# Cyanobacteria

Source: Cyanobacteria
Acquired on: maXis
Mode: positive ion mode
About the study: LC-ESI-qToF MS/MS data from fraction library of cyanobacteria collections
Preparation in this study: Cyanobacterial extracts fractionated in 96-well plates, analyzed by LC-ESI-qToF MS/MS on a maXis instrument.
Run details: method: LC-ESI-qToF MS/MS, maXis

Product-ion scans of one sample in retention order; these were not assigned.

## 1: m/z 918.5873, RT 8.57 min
226.9485 ... 46 | 253.0663 ... 44 | 363.1715 ... 43 | 405.2787 ... 54 | 490.2889 ... 46 | 632.3991 ... 59 | 633.4017 ... 58 | 746.4719 ... 52 | 760.4759 ... 46 | 789.9846 ... 83 | 817.1967 ... 46 | 817.5299 ... 48 | 844.5251 ... 100 | 845.5073 ... 53

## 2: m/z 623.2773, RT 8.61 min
291.1907 ... 11 | 476.2184 ... 12 | 477.2350 ... 10 | 485.2378 ... 18 | 486.2075 ... 14 | 532.2355 ... 10 | 549.2495 ... 11 | 550.2523 ... 11 | 551.2645 ... 17 | 559.2249 ... 13 | 560.2330 ... 13 | 605.2655 ... 18 | 620.3764 ... 11 | 623.2845 ... 100

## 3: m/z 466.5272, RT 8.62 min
100.9543 ... 56 | 159.9936 ... 72 | 165.1203 ... 56 | 213.1356 ... 59 | 262.9154 ... 59 | 295.1882 ... 100 | 296.2149 ... 62 | 332.2281 ... 62 | 342.0766 ... 55 | 394.1980 ... 56 | 410.2170 ... 62 | 420.2096 ... 71 | 448.1661 ... 55 | 464.3972 ... 56

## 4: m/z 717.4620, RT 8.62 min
169.1574 ... 7 | 197.0629 ... 7 | 257.1099 ... 7 | 264.1464 ... 7 | 301.1473 ... 7 | 390.2597 ... 11 | 419.2636 ... 8 | 505.2263 ... 9 | 652.1270 ... 7 | 670.2844 ... 7 | 675.2350 ... 7 | 714.4048 ... 9 | 715.4105 ... 7 | 717.4725 ... 100

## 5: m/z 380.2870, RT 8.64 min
140.1114 ... 4 | 173.1313 ... 4 | 183.2061 ... 4 | 209.0814 ... 4 | 295.1974 ... 13 | 301.2139 ... 5 | 313.2062 ... 27 | 331.0647 ... 4 | 331.2171 ... 16 | 341.1990 ... 4 | 359.2209 ... 5 | 361.2439 ... 5 | 378.3043 ... 4 | 380.2916 ... 100

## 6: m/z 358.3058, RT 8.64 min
105.0708 ... 28 | 106.0754 ... 5 | 107.0880 ... 5 | 122.0960 ... 14 | 156.1437 ... 5 | 219.2193 ... 5 | 251.9691 ... 5 | 286.2298 ... 5 | 294.2281 ... 5 | 294.7288 ... 4 | 295.1998 ... 5 | 311.3029 ... 5 | 331.2116 ... 5 | 358.3109 ... 100

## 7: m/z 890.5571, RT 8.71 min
168.1004 ... 10 | 226.9529 ... 14 | 276.0157 ... 11 | 392.1963 ... 27 | 395.2578 ... 14 | 396.2536 ... 14 | 507.2912 ... 12 | 510.3933 ... 10 | 618.3713 ... 17 | 632.3891 ... 100 | 633.0530 ... 10 | 633.3947 ... 45 | 634.3905 ... 14 | 888.5920 ... 60

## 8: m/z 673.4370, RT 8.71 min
138.0342 ... 8 | 154.0913 ... 9 | 262.9188 ... 9 | 291.1501 ... 8 | 301.2054 ... 8 | 390.2820 ... 11 | 437.1620 ... 9 | 528.3086 ... 10 | 653.3427 ... 9 | 669.4982 ... 8 | 669.9808 ... 9 | 670.2921 ... 11 | 671.2814 ... 8 | 673.4454 ... 100

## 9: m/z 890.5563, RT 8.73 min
250.1434 ... 10 | 260.1313 ... 10 | 278.1320 ... 17 | 309.7457 ... 12 | 334.2044 ... 11 | 392.2226 ... 20 | 393.2112 ... 13 | 618.3771 ... 21 | 632.3867 ... 100 | 633.3832 ... 51 | 715.3678 ... 10 | 747.4598 ... 12 | 763.4301 ... 11 | 888.5912 ... 54

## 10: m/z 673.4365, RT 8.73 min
139.1166 ... 82 | 290.2448 ... 84 | 388.1967 ... 67 | 447.7701 ... 64 | 449.1820 ... 68 | 454.1690 ... 100 | 551.2753 ... 64 | 564.2333 ... 68 | 578.2468 ... 66 | 596.2313 ... 77 | 619.1970 ... 82 | 643.4496 ... 74 | 670.4812 ... 75 | 671.2964 ... 84

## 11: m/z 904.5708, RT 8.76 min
308.1075 ... 15 | 523.5887 ... 13 | 606.3784 ... 21 | 607.3833 ... 14 | 618.3787 ... 31 | 619.3677 ... 23 | 634.3677 ... 13 | 690.3957 ... 17 | 732.4415 ... 13 | 734.4365 ... 13 | 746.4545 ... 15 | 830.5325 ... 12 | 901.5665 ... 12 | 904.5820 ... 100

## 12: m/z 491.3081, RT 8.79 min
156.0915 ... 65 | 164.0327 ... 55 | 177.1659 ... 61 | 192.0592 ... 90 | 242.2877 ... 61 | 316.0972 ... 64 | 337.1401 ... 90 | 378.1226 ... 55 | 410.2051 ... 60 | 429.2335 ... 62 | 447.1641 ... 56 | 454.1312 ... 56 | 486.3182 ... 74 | 491.3045 ... 100

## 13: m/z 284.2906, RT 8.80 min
99.9907 ... 96 | 125.0741 ... 89 | 139.1189 ... 98 | 142.1091 ... 91 | 151.9983 ... 77 | 162.1289 ... 77 | 168.9840 ... 81 | 197.0293 ... 94 | 217.1202 ... 89 | 219.2074 ... 94 | 228.2299 ... 100 | 244.8766 ... 75 | 265.2506 ... 92 | 282.2836 ... 77

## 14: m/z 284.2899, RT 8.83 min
111.0790 ... 94 | 111.1209 ... 70 | 129.0947 ... 79 | 161.0032 ... 87 | 163.1162 ... 70 | 163.1478 ... 100 | 164.1983 ... 70 | 181.1564 ... 73 | 182.1570 ... 70 | 215.0751 ... 70 | 241.1606 ... 86 | 242.1590 ... 68 | 269.3113 ... 92 | 279.1425 ... 79

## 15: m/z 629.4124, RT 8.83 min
226.9488 ... 100 | 252.0892 ... 51 | 277.1774 ... 56 | 295.1984 ... 57 | 309.1960 ... 49 | 322.1661 ... 53 | 335.2423 ... 49 | 339.6588 ... 51 | 355.2167 ... 49 | 359.1859 ... 47 | 362.1106 ... 47 | 481.1963 ... 49 | 620.2624 ... 52 | 627.3010 ... 49

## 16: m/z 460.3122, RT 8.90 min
187.0135 ... 10 | 364.3200 ... 62 | 365.3275 ... 21 | 366.3284 ... 10 | 392.3175 ... 22 | 393.3197 ... 14 | 400.2979 ... 100 | 401.3023 ... 46 | 402.2928 ... 31 | 403.3032 ... 12 | 404.3078 ... 12 | 428.2928 ... 36 | 429.2929 ... 20 | 430.2860 ... 10

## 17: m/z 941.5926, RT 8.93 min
226.9435 ... 4 | 364.3217 ... 25 | 365.3217 ... 6 | 400.2986 ... 38 | 401.2995 ... 12 | 402.2959 ... 15 | 403.3097 ... 4 | 446.3219 ... 51 | 447.3287 ... 12 | 448.3376 ... 4 | 482.3021 ... 100 | 483.3014 ... 28 | 484.2994 ... 24 | 485.3006 ... 7

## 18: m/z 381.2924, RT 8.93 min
109.0995 ... 8 | 163.0453 ... 8 | 173.0104 ... 8 | 224.0521 ... 10 | 236.0322 ... 11 | 267.9384 ... 8 | 276.1747 ... 8 | 297.9374 ... 8 | 313.2061 ... 11 | 322.6884 ... 8 | 336.2201 ... 8 | 356.2984 ... 9 | 360.7830 ... 9 | 381.2974 ... 100

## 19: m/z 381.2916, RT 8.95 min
110.1016 ... 6 | 121.9686 ... 7 | 146.9399 ... 6 | 147.1185 ... 7 | 255.1632 ... 8 | 283.7437 ... 7 | 295.1985 ... 7 | 313.2622 ... 7 | 334.2303 ... 7 | 350.1413 ... 8 | 352.3046 ... 9 | 378.7845 ... 11 | 379.2807 ... 7 | 381.2970 ... 100

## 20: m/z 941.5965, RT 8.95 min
364.3174 ... 50 | 365.3228 ... 17 | 400.2964 ... 27 | 402.2877 ... 17 | 403.3012 ... 7 | 446.3245 ... 87 | 447.3313 ... 32 | 448.3324 ... 7 | 482.3007 ... 100 | 483.3019 ... 40 | 484.2957 ... 36 | 485.3029 ... 12 | 486.3052 ... 8 | 656.3376 ... 6

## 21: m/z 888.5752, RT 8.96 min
210.1491 ... 18 | 211.1493 ... 17 | 363.1911 ... 16 | 377.2372 ... 13 | 381.2756 ... 11 | 482.2960 ... 13 | 482.8746 ... 11 | 604.3583 ... 31 | 618.3725 ... 100 | 619.3769 ... 53 | 620.3897 ... 17 | 632.3901 ... 27 | 816.4729 ... 12 | 886.5615 ... 22

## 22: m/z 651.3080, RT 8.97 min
461.2353 ... 2 | 473.2367 ... 2 | 474.2378 ... 2 | 561.2826 ... 16 | 562.2825 ... 8 | 563.2670 ... 2 | 589.2802 ... 23 | 590.2830 ... 15 | 591.2930 ... 7 | 592.2980 ... 3 | 601.2764 ... 6 | 602.2814 ... 2 | 633.3146 ... 3 | 651.3173 ... 100

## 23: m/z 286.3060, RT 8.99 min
97.0689 ... 10 | 152.1358 ... 8 | 179.1529 ... 11 | 192.1846 ... 8 | 193.0685 ... 11 | 217.7807 ... 10 | 221.9387 ... 8 | 240.2180 ... 9 | 243.8811 ... 8 | 255.0303 ... 8 | 266.1266 ... 10 | 267.1731 ... 8 | 269.1873 ... 8 | 284.2935 ... 100

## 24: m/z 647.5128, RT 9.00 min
293.1095 ... 9 | 319.2285 ... 12 | 320.2614 ... 12 | 447.3797 ... 12 | 461.2315 ... 12 | 561.2827 ... 39 | 562.2937 ... 12 | 589.2787 ... 100 | 590.2831 ... 37 | 591.0574 ... 10 | 591.3011 ... 40 | 601.2780 ... 28 | 602.2790 ... 10 | 633.3157 ... 11

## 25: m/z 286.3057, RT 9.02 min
163.9664 ... 8 | 220.9364 ... 22 | 227.2599 ... 9 | 235.1599 ... 9 | 240.9219 ... 8 | 243.1637 ... 8 | 244.1361 ... 8 | 248.0419 ... 7 | 261.8935 ... 13 | 274.2891 ... 9 | 276.9092 ... 9 | 284.1695 ... 9 | 284.2956 ... 31 | 286.3087 ... 100

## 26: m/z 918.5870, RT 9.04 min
260.1229 ... 8 | 405.2736 ... 9 | 618.3704 ... 8 | 620.3835 ... 28 | 621.3942 ... 13 | 632.3876 ... 100 | 633.3890 ... 31 | 634.3853 ... 11 | 648.3800 ... 23 | 649.3806 ... 9 | 704.4099 ... 14 | 705.4102 ... 11 | 844.5251 ... 16 | 845.5472 ... 8

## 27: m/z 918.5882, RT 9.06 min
395.2534 ... 6 | 405.2697 ... 7 | 620.3898 ... 11 | 621.3851 ... 9 | 632.3884 ... 100 | 633.3875 ... 27 | 634.3867 ... 10 | 648.3800 ... 8 | 689.3915 ... 8 | 704.4106 ... 7 | 789.9796 ... 6 | 844.5325 ... 23 | 845.5320 ... 22 | 846.5310 ... 7

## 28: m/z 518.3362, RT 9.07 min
221.0646 ... 19 | 270.3203 ... 16 | 277.0930 ... 15 | 398.2796 ... 75 | 399.2845 ... 29 | 400.2681 ... 26 | 434.2588 ... 96 | 435.2630 ... 16 | 436.2549 ... 55 | 437.2545 ... 19 | 438.2612 ... 15 | 480.2899 ... 15 | 514.8137 ... 18 | 516.2590 ... 100

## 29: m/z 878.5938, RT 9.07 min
210.1467 ... 100 | 224.1629 ... 11 | 226.1382 ... 9 | 279.0927 ... 9 | 385.1794 ... 9 | 421.0425 ... 11 | 424.2831 ... 9 | 446.3227 ... 10 | 512.8557 ... 8 | 595.3863 ... 9 | 596.4097 ... 15 | 627.6951 ... 9 | 842.6140 ... 8 | 862.6168 ... 10

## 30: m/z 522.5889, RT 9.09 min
270.3178 ... 7 | 347.6799 ... 4 | 386.9704 ... 3 | 400.2883 ... 7 | 401.2841 ... 5 | 402.2823 ... 5 | 425.2593 ... 3 | 437.2574 ... 4 | 438.2528 ... 10 | 446.3394 ... 3 | 481.8470 ... 4 | 519.2565 ... 9 | 520.2618 ... 8 | 522.5956 ... 100

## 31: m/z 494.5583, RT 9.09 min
162.1129 ... 8 | 226.9436 ... 7 | 255.7809 ... 6 | 398.2792 ... 13 | 399.2966 ... 5 | 434.2547 ... 29 | 435.2668 ... 14 | 436.2585 ... 26 | 437.2653 ... 6 | 462.2549 ... 15 | 463.3770 ... 6 | 464.2553 ... 12 | 492.3407 ... 5 | 494.5647 ... 100

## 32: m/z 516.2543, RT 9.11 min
288.1321 ... 7 | 369.7327 ... 7 | 372.6584 ... 7 | 398.2803 ... 73 | 399.2859 ... 14 | 400.2788 ... 32 | 434.2570 ... 42 | 435.2607 ... 25 | 436.2577 ... 51 | 437.2631 ... 19 | 438.2491 ... 12 | 480.2849 ... 11 | 482.2903 ... 7 | 516.2610 ... 100

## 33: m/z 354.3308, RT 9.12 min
93.0696 ... 51 | 109.1181 ... 50 | 113.0765 ... 56 | 164.9695 ... 57 | 184.8829 ... 63 | 198.2158 ... 58 | 223.9774 ... 52 | 239.0935 ... 56 | 256.9984 ... 71 | 290.8819 ... 50 | 294.3307 ... 56 | 301.1475 ... 60 | 312.3247 ... 100 | 331.3075 ... 84

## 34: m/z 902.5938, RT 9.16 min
210.1514 ... 3 | 250.1069 ... 3 | 260.1223 ... 5 | 268.1497 ... 3 | 392.2046 ... 4 | 487.2821 ... 3 | 490.2898 ... 3 | 505.2856 ... 5 | 618.3702 ... 30 | 619.3741 ... 9 | 632.3879 ... 100 | 633.3893 ... 37 | 634.3925 ... 10 | 900.5838 ... 3

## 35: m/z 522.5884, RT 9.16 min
263.1380 ... 4 | 270.3175 ... 8 | 345.1090 ... 5 | 388.8540 ... 4 | 424.8611 ... 4 | 435.0377 ... 4 | 438.2484 ... 4 | 441.4081 ... 4 | 481.6765 ... 4 | 489.2893 ... 5 | 498.4898 ... 4 | 519.8109 ... 4 | 520.5768 ... 8 | 522.5958 ... 100

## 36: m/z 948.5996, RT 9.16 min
113.0594 ... 8 | 260.1263 ... 15 | 363.2210 ... 8 | 477.2988 ... 9 | 506.2775 ... 9 | 524.8143 ... 9 | 608.7863 ... 8 | 632.3861 ... 100 | 633.3967 ... 29 | 634.3926 ... 13 | 835.5222 ... 8 | 836.3738 ... 9 | 844.5593 ... 12 | 948.5972 ... 24

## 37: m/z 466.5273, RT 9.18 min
124.0058 ... 4 | 216.0043 ... 4 | 272.1505 ... 5 | 300.1328 ... 6 | 315.1387 ... 4 | 324.6779 ... 12 | 325.1794 ... 12 | 333.6703 ... 5 | 333.6989 ... 4 | 342.1870 ... 7 | 381.2248 ... 4 | 458.7614 ... 4 | 464.3792 ... 9 | 466.5342 ... 100

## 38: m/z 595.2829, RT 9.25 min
144.0758 ... 9 | 235.1309 ... 13 | 277.9402 ... 10 | 283.8107 ... 8 | 324.6738 ... 9 | 387.1077 ... 9 | 387.2252 ... 9 | 421.2446 ... 10 | 452.7031 ... 9 | 535.2744 ... 12 | 549.2770 ... 14 | 562.8873 ... 9 | 577.2712 ... 17 | 595.2889 ... 100

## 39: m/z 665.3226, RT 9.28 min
226.9508 ... 4 | 490.2409 ... 3 | 561.2828 ... 19 | 562.2890 ... 14 | 575.2939 ... 7 | 576.3065 ... 5 | 589.2819 ... 31 | 590.2760 ... 13 | 591.2879 ... 10 | 592.2982 ... 7 | 601.2712 ... 7 | 602.2831 ... 6 | 662.4703 ... 5 | 665.3312 ... 100

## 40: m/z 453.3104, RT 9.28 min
113.0891 ... 86 | 126.0509 ... 69 | 200.1707 ... 55 | 269.2133 ... 75 | 280.2441 ... 60 | 318.9163 ... 58 | 320.8492 ... 55 | 325.7411 ... 71 | 326.0645 ... 58 | 346.8009 ... 68 | 368.8642 ... 66 | 371.1497 ... 57 | 382.2747 ... 100 | 411.1971 ... 77

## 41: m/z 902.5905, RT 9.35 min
210.1488 ... 12 | 226.9520 ... 16 | 234.1480 ... 8 | 237.0975 ... 9 | 260.1305 ... 7 | 268.1545 ... 7 | 392.2126 ... 8 | 618.3729 ... 24 | 619.3682 ... 9 | 632.3864 ... 100 | 633.3925 ... 32 | 634.3882 ... 9 | 649.3852 ... 10 | 900.5875 ... 51

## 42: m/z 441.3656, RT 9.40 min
109.0681 ... 8 | 111.1196 ... 8 | 135.0835 ... 10 | 135.1151 ... 8 | 145.0999 ... 13 | 177.1621 ... 12 | 202.1720 ... 8 | 215.1812 ... 8 | 226.9538 ... 8 | 231.1739 ... 10 | 235.1658 ... 8 | 243.2087 ... 11 | 287.2362 ... 15 | 441.3719 ... 100

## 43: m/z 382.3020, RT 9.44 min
105.0695 ... 82 | 147.9452 ... 77 | 158.9893 ... 77 | 193.1626 ... 88 | 213.1561 ... 79 | 223.0966 ... 91 | 226.9450 ... 84 | 266.1071 ... 100 | 308.2939 ... 79 | 314.8422 ... 75 | 336.8734 ... 89 | 345.6679 ... 82 | 365.3333 ... 79 | 367.3676 ... 88

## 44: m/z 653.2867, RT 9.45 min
226.9526 ... 10 | 421.2408 ... 12 | 423.2466 ... 18 | 452.2216 ... 11 | 503.2410 ... 24 | 504.2571 ... 14 | 521.2807 ... 14 | 549.2794 ... 20 | 550.2819 ... 12 | 566.2868 ... 29 | 575.2635 ... 19 | 593.2675 ... 17 | 609.2982 ... 13 | 653.2925 ... 100

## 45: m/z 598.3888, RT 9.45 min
156.1363 ... 10 | 158.9592 ... 9 | 210.1477 ... 10 | 229.0878 ... 11 | 259.0850 ... 11 | 262.9272 ... 10 | 379.3349 ... 10 | 450.8501 ... 10 | 461.2461 ... 9 | 470.2444 ... 11 | 476.7710 ... 9 | 523.3112 ... 10 | 526.8229 ... 10 | 598.3954 ... 100

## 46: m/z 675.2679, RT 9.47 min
183.0284 ... 14 | 277.1815 ... 12 | 463.2784 ... 14 | 475.2368 ... 19 | 541.8155 ... 13 | 543.2739 ... 15 | 549.2834 ... 98 | 550.2858 ... 41 | 551.2902 ... 19 | 571.2597 ... 38 | 572.2711 ... 16 | 616.2646 ... 15 | 631.2878 ... 28 | 675.2742 ... 100

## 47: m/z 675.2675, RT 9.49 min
226.9485 ... 7 | 409.1959 ... 6 | 475.2484 ... 7 | 503.2560 ... 6 | 543.2611 ... 8 | 549.2853 ... 47 | 550.2906 ... 27 | 551.2891 ... 7 | 571.2709 ... 32 | 572.2567 ... 7 | 599.2548 ... 10 | 616.2598 ... 9 | 672.6201 ... 11 | 675.2744 ... 100

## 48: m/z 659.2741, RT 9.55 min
346.2663 ... 6 | 348.2274 ... 10 | 390.2628 ... 13 | 454.2747 ... 5 | 521.1773 ... 7 | 583.2684 ... 5 | 591.3761 ... 5 | 599.2507 ... 11 | 600.2590 ... 17 | 609.2508 ... 6 | 627.2723 ... 6 | 641.2618 ... 8 | 642.2838 ... 5 | 659.2798 ... 100

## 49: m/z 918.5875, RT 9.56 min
210.1511 ... 14 | 234.1429 ... 8 | 377.2406 ... 8 | 392.2034 ... 8 | 395.2484 ... 8 | 562.2919 ... 8 | 620.3967 ... 22 | 632.3862 ... 96 | 633.3887 ... 38 | 634.3925 ... 12 | 789.9875 ... 10 | 844.5251 ... 14 | 845.5464 ... 16 | 918.6010 ... 100

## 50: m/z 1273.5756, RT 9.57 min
226.9505 ... 3 | 559.2631 ... 4 | 587.2633 ... 3 | 619.2879 ... 20 | 620.2924 ... 6 | 620.8127 ... 2 | 621.3051 ... 3 | 622.2790 ... 2 | 636.3129 ... 3 | 637.3014 ... 100 | 638.3037 ... 44 | 639.3058 ... 13 | 878.8137 ... 2

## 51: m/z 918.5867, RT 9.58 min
278.1397 ... 7 | 364.1896 ... 7 | 392.1992 ... 9 | 395.2423 ... 7 | 478.2894 ... 7 | 604.3908 ... 7 | 620.3948 ... 8 | 632.3860 ... 100 | 633.3931 ... 34 | 634.3917 ... 18 | 648.3752 ... 7 | 844.5299 ... 11 | 872.6049 ... 8 | 916.6252 ... 14

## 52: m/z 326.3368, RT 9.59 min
102.0935 ... 12 | 130.1213 ... 17 | 134.0993 ... 14 | 144.1345 ... 18 | 184.9670 ... 12 | 241.2590 ... 17 | 244.2265 ... 16 | 254.9448 ... 15 | 256.1856 ... 16 | 256.2663 ... 100 | 257.2660 ... 24 | 260.1574 ... 13 | 279.0897 ... 14 | 304.9243 ... 16

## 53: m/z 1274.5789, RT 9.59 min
201.0167 ... 2 | 482.3153 ... 2 | 559.2705 ... 6 | 619.2878 ... 21 | 620.2942 ... 10 | 621.2840 ... 4 | 623.3205 ... 3 | 637.3035 ... 100 | 638.3046 ... 52 | 639.3056 ... 18 | 640.3065 ... 6 | 660.2736 ... 4 | 942.6340 ... 3 | 1230.6796 ... 3

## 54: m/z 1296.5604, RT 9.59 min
622.2427 ... 8 | 637.2990 ... 8 | 638.2966 ... 14 | 642.3204 ... 6 | 657.8380 ... 6 | 659.2812 ... 100 | 659.3754 ... 7 | 659.5185 ... 6 | 660.2906 ... 46 | 661.2855 ... 11 | 662.2877 ... 10 | 781.2358 ... 6 | 887.3613 ... 6 | 1249.2938 ... 6

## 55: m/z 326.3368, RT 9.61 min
102.0915 ... 14 | 135.0460 ... 12 | 184.1775 ... 15 | 184.8913 ... 15 | 195.1707 ... 14 | 241.1106 ... 15 | 247.1747 ... 13 | 254.8940 ... 15 | 256.2635 ... 100 | 257.2706 ... 14 | 299.1411 ... 14 | 301.8874 ... 13 | 323.2965 ... 16 | 323.8765 ... 14

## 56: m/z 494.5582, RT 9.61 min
195.0956 ... 2 | 220.9325 ... 3 | 226.9489 ... 3 | 270.3139 ... 3 | 288.9248 ... 3 | 296.2086 ... 3 | 329.0873 ... 3 | 406.6580 ... 3 | 413.3290 ... 3 | 417.7944 ... 3 | 428.3973 ... 3 | 470.1155 ... 3 | 492.5411 ... 6 | 494.5649 ... 100

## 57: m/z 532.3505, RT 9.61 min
188.0984 ... 12 | 235.1342 ... 9 | 263.1644 ... 12 | 276.1582 ... 11 | 297.1307 ... 11 | 303.1509 ... 10 | 331.9023 ... 11 | 387.0023 ... 10 | 471.7804 ... 10 | 473.3056 ... 10 | 521.8677 ... 10 | 524.5510 ... 9 | 529.8702 ... 11 | 532.3563 ... 100

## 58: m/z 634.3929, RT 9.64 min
473.2303 ... 10 | 485.2304 ... 15 | 503.2499 ... 7 | 504.2499 ... 8 | 515.2424 ... 8 | 531.2437 ... 10 | 549.2813 ... 14 | 559.2718 ... 100 | 560.2723 ... 37 | 587.2670 ... 34 | 588.2648 ... 9 | 619.2876 ... 45 | 620.2917 ... 11 | 634.4012 ... 16

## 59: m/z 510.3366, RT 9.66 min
202.9060 ... 10 | 226.9485 ... 26 | 232.1305 ... 12 | 254.1477 ... 11 | 294.9355 ... 11 | 373.2122 ... 11 | 374.2279 ... 13 | 403.2375 ... 12 | 428.3255 ... 13 | 492.5533 ... 12 | 503.2739 ... 10 | 507.0538 ... 12 | 507.3247 ... 18 | 508.5797 ... 100

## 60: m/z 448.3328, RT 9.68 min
121.0670 ... 2 | 144.0993 ... 4 | 222.0220 ... 2 | 226.9508 ... 2 | 366.3377 ... 100 | 367.3391 ... 37 | 368.3430 ... 3 | 369.3416 ... 2 | 445.3314 ... 3

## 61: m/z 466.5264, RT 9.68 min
145.0282 ... 89 | 184.8870 ... 72 | 194.0683 ... 57 | 201.9263 ... 59 | 240.2676 ... 68 | 242.2864 ... 100 | 243.2793 ... 63 | 267.0302 ... 57 | 321.3062 ... 60 | 325.3537 ... 72 | 329.2480 ... 87 | 352.1965 ... 77 | 400.2375 ... 71 | 413.3071 ... 59

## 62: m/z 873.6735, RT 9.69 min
158.9611 ... 8 | 210.1536 ... 6 | 226.9565 ... 8 | 366.3370 ... 73 | 367.3371 ... 42 | 367.3869 ... 5 | 448.3392 ... 100 | 449.3418 ... 32 | 450.3514 ... 5 | 465.2152 ... 10 | 497.3798 ... 5 | 602.3733 ... 9 | 603.3920 ... 5 | 610.4058 ... 5

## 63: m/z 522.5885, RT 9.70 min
157.1401 ... 2 | 184.8896 ... 2 | 270.3165 ... 4 | 271.3190 ... 2 | 305.2438 ... 2 | 395.6873 ... 2 | 438.7489 ... 1 | 455.3323 ... 1 | 456.7901 ... 1 | 488.3525 ... 1 | 519.2897 ... 2 | 520.5816 ... 2 | 520.6467 ... 2 | 522.5959 ... 100

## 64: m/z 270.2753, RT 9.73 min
98.9784 ... 81 | 123.0834 ... 70 | 133.1031 ... 74 | 135.0528 ... 77 | 139.1425 ... 84 | 148.0930 ... 91 | 153.1244 ... 100 | 190.0935 ... 91 | 225.2213 ... 72 | 227.0140 ... 93 | 245.8589 ... 91 | 249.7564 ... 77 | 252.2158 ... 72 | 255.1512 ... 88

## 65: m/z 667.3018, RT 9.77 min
421.2336 ... 4 | 465.2272 ... 8 | 466.2306 ... 4 | 503.2435 ... 7 | 521.2922 ... 6 | 549.2786 ... 9 | 550.2849 ... 4 | 551.2645 ... 5 | 566.2867 ... 11 | 575.2609 ... 7 | 576.2711 ... 5 | 593.2798 ... 7 | 649.3008 ... 6 | 667.3110 ... 100

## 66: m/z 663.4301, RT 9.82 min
252.8811 ... 51 | 348.2288 ... 62 | 422.2464 ... 72 | 465.2253 ... 59 | 503.2465 ... 100 | 522.2944 ... 64 | 549.2792 ... 94 | 550.2833 ... 67 | 566.2817 ... 94 | 575.2673 ... 64 | 593.2719 ... 62 | 594.2954 ... 60 | 649.2968 ... 72 | 661.4459 ... 53

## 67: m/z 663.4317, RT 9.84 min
158.9656 ... 21 | 226.9547 ... 18 | 235.1341 ... 20 | 348.2247 ... 39 | 390.2640 ... 24 | 465.2340 ... 23 | 503.2451 ... 25 | 521.2761 ... 25 | 549.2983 ... 21 | 566.2838 ... 48 | 567.2706 ... 20 | 650.3088 ... 19 | 660.2819 ... 20 | 663.4357 ... 100

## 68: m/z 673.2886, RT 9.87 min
179.0731 ... 56 | 276.2141 ... 59 | 277.1775 ... 55 | 316.1396 ... 68 | 346.2750 ... 80 | 468.2569 ... 75 | 519.2579 ... 61 | 555.2242 ... 55 | 556.2514 ... 56 | 583.2587 ... 58 | 599.2617 ... 100 | 619.3559 ... 58 | 627.2532 ... 86 | 655.2905 ... 78

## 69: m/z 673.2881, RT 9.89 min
500.2209 ... 33 | 537.2234 ... 24 | 561.3002 ... 26 | 581.2158 ... 24 | 585.2692 ... 28 | 599.2581 ... 100 | 600.2627 ... 56 | 601.2719 ... 27 | 609.2491 ... 54 | 610.2500 ... 28 | 627.2544 ... 33 | 628.2590 ... 58 | 655.2928 ... 67 | 656.2918 ... 39

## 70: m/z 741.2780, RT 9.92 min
185.1374 ... 11 | 226.9486 ... 12 | 599.2583 ... 13 | 600.2651 ... 15 | 621.2427 ... 13 | 622.2430 ... 32 | 623.2574 ... 12 | 627.2407 ... 14 | 651.3179 ... 12 | 655.2937 ... 13 | 673.3006 ... 100 | 674.3029 ... 42 | 695.2805 ... 29 | 696.2758 ... 33

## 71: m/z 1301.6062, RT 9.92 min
226.9570 ... 7 | 394.3029 ... 4 | 559.2694 ... 5 | 566.2969 ... 4 | 633.3010 ... 21 | 634.3087 ... 9 | 635.3151 ... 6 | 636.3062 ... 5 | 651.1570 ... 5 | 651.3167 ... 100 | 652.3202 ... 36 | 653.3217 ... 9 | 654.3300 ... 4 | 823.0800 ... 5

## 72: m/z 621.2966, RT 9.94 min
459.2140 ... 8 | 460.2199 ... 17 | 461.2346 ... 21 | 462.2346 ... 10 | 505.2239 ... 9 | 506.2233 ... 7 | 522.5912 ... 9 | 533.2526 ... 21 | 561.2851 ... 100 | 562.2877 ... 42 | 563.2883 ... 8 | 593.2731 ... 11 | 594.2690 ... 13 | 619.3618 ... 7

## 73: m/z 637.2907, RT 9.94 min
158.9640 ... 71 | 226.9515 ... 100 | 239.0948 ... 71 | 362.9268 ... 92 | 430.9028 ... 55 | 498.8968 ... 50 | 505.2409 ... 48 | 559.2703 ... 90 | 560.2739 ... 48 | 588.2863 ... 64 | 618.6223 ... 49 | 620.2966 ... 48 | 634.4023 ... 64 | 635.5158 ... 56

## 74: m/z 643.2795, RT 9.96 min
158.9665 ... 3 | 196.0833 ... 3 | 277.2137 ... 3 | 392.8613 ... 3 | 456.8109 ... 3 | 491.9740 ... 3 | 527.2076 ... 3 | 539.2382 ... 4 | 570.2057 ... 3 | 623.4832 ... 3 | 636.3507 ... 3 | 641.3603 ... 3 | 641.4417 ... 3 | 643.2865 ... 100

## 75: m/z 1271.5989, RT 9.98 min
226.9491 ... 26 | 333.2627 ... 10 | 399.2103 ... 12 | 425.8339 ... 10 | 621.3097 ... 100 | 622.3073 ... 18 | 623.3052 ... 14 | 624.3284 ... 10 | 633.2833 ... 11 | 634.3064 ... 11 | 643.2910 ... 26 | 651.3173 ... 38 | 652.3170 ... 21 | 1250.1708 ... 11

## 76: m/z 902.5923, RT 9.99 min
224.1679 ... 10 | 262.1405 ... 11 | 376.2091 ... 16 | 489.2907 ... 19 | 508.5923 ... 7 | 511.2645 ... 7 | 616.3936 ... 100 | 616.4929 ... 6 | 617.3963 ... 40 | 618.4099 ... 11 | 632.3818 ... 10 | 633.3947 ... 6 | 634.4105 ... 13 | 643.3042 ... 7

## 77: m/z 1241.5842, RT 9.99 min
97.0826 ... 6 | 226.9488 ... 9 | 242.9245 ... 5 | 337.8308 ... 5 | 362.9176 ... 5 | 472.9064 ... 5 | 606.0933 ... 5 | 621.3061 ... 100 | 622.3087 ... 64 | 623.3120 ... 31 | 672.0579 ... 5 | 750.8070 ... 6 | 880.6255 ... 5 | 1176.3894 ... 5

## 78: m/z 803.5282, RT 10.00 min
263.1284 ... 7 | 301.1367 ... 25 | 322.8665 ... 7 | 381.2091 ... 7 | 413.2683 ... 100 | 414.2678 ... 19 | 431.2931 ... 7 | 432.8321 ... 7 | 490.9107 ... 8 | 498.8958 ... 7 | 663.2947 ... 7 | 684.2740 ... 6 | 733.5435 ... 13 | 752.6951 ... 7

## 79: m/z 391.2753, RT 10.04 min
149.0235 ... 25 | 160.0880 ... 7 | 205.0351 ... 7 | 226.9524 ... 6 | 228.1251 ... 8 | 244.1178 ... 8 | 254.9703 ... 7 | 266.9946 ... 6 | 279.1330 ... 7 | 279.1582 ... 9 | 331.2717 ... 7 | 346.3162 ... 9 | 353.0264 ... 8 | 391.2805 ... 100

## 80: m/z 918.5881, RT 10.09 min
226.9504 ... 100 | 268.9557 ... 38 | 494.5629 ... 49 | 523.6302 ... 63 | 550.7754 ... 40 | 579.8951 ... 44 | 582.1979 ... 34 | 584.3994 ... 36 | 588.4624 ... 34 | 643.3798 ... 34 | 648.3654 ... 40 | 648.4481 ... 38 | 677.9756 ... 54 | 789.9940 ... 38

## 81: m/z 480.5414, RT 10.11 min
162.9460 ... 82 | 226.9568 ... 94 | 243.2970 ... 100 | 275.0872 ... 84 | 282.3204 ... 82 | 308.8846 ... 88 | 319.0799 ... 82 | 353.2688 ... 82 | 396.2574 ... 84 | 406.3362 ... 78 | 441.3162 ... 80 | 447.3448 ... 82 | 478.2843 ... 100 | 478.5341 ... 88

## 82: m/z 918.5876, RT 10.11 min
278.1624 ... 41 | 300.1121 ... 37 | 494.5757 ... 53 | 632.3793 ... 44 | 633.4003 ... 38 | 644.5003 ... 40 | 789.9890 ... 65 | 796.7086 ... 40 | 844.5186 ... 40 | 845.5234 ... 41 | 845.5684 ... 49 | 848.9110 ... 37 | 907.2184 ... 46 | 918.5998 ... 100

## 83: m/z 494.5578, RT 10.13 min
199.0292 ... 27 | 226.9483 ... 100 | 243.2910 ... 29 | 270.3102 ... 29 | 271.3174 ... 41 | 288.9195 ... 42 | 294.9388 ... 36 | 351.2444 ... 21 | 395.7427 ... 25 | 430.9347 ... 24 | 448.8028 ... 23 | 449.2372 ... 22 | 483.2857 ... 31 | 492.5350 ... 53

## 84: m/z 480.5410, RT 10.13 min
200.1286 ... 8 | 213.0108 ... 8 | 226.9480 ... 9 | 255.2910 ... 8 | 278.1791 ... 7 | 288.9131 ... 9 | 292.9290 ... 8 | 311.9250 ... 7 | 352.9174 ... 8 | 433.7812 ... 10 | 435.3537 ... 8 | 441.2998 ... 10 | 477.3170 ... 7 | 480.5454 ... 100

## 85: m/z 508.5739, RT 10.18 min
90.9750 ... 7 | 184.8907 ... 11 | 210.1271 ... 7 | 215.8198 ... 6 | 226.9463 ... 9 | 284.3368 ... 6 | 320.9023 ... 6 | 346.7946 ... 6 | 403.4803 ... 6 | 438.1605 ... 6 | 468.3452 ... 10 | 471.7978 ... 6 | 506.5284 ... 7 | 508.5785 ... 100

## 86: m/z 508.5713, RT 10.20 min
127.1101 ... 6 | 166.0910 ... 6 | 234.8927 ... 6 | 303.8785 ... 6 | 306.8999 ... 8 | 308.8811 ... 6 | 335.0273 ... 7 | 449.2495 ... 8 | 453.7964 ... 6 | 461.3270 ... 7 | 462.3107 ... 6 | 478.8023 ... 6 | 505.3529 ... 8 | 508.5770 ... 100

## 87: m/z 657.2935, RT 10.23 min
184.8857 ... 50 | 226.9481 ... 66 | 315.1282 ... 46 | 346.2579 ... 38 | 352.3122 ... 38 | 374.2656 ... 100 | 375.2633 ... 50 | 499.3968 ... 38 | 524.8291 ... 66 | 525.8323 ... 38 | 539.2404 ... 65 | 540.2369 ... 47 | 566.2687 ... 42 | 585.2953 ... 80

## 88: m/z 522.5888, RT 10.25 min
220.9384 ... 25 | 223.0667 ... 28 | 226.9508 ... 38 | 228.1848 ... 28 | 252.8804 ... 51 | 269.7328 ... 25 | 270.3123 ... 68 | 271.3219 ... 65 | 318.8772 ... 27 | 388.8647 ... 34 | 408.9883 ... 34 | 413.2538 ... 30 | 502.6126 ... 31 | 520.5809 ... 100

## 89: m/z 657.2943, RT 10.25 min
184.8882 ... 3 | 226.9584 ... 3 | 252.8752 ... 6 | 374.2698 ... 4 | 469.2004 ... 5 | 524.8554 ... 3 | 539.2473 ... 7 | 541.2437 ... 4 | 550.9475 ... 3 | 585.2707 ... 8 | 586.2820 ... 6 | 654.7928 ... 4 | 655.5519 ... 3 | 657.3030 ... 100

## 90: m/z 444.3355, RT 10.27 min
167.1492 ... 56 | 170.0773 ... 47 | 216.1298 ... 78 | 226.9512 ... 73 | 243.9739 ... 48 | 262.9118 ... 83 | 306.9019 ... 74 | 332.0463 ... 52 | 374.9280 ... 48 | 379.9197 ... 63 | 420.8580 ... 59 | 441.3129 ... 66 | 441.3437 ... 100 | 442.3801 ... 49

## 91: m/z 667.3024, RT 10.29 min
465.2267 ... 10 | 466.2294 ... 4 | 480.2520 ... 7 | 503.2447 ... 9 | 504.2421 ... 5 | 549.2864 ... 16 | 550.2883 ... 4 | 575.2647 ... 4 | 593.2742 ... 32 | 594.2787 ... 12 | 608.2964 ... 4 | 635.2826 ... 5 | 636.2908 ... 3 | 667.3119 ... 100
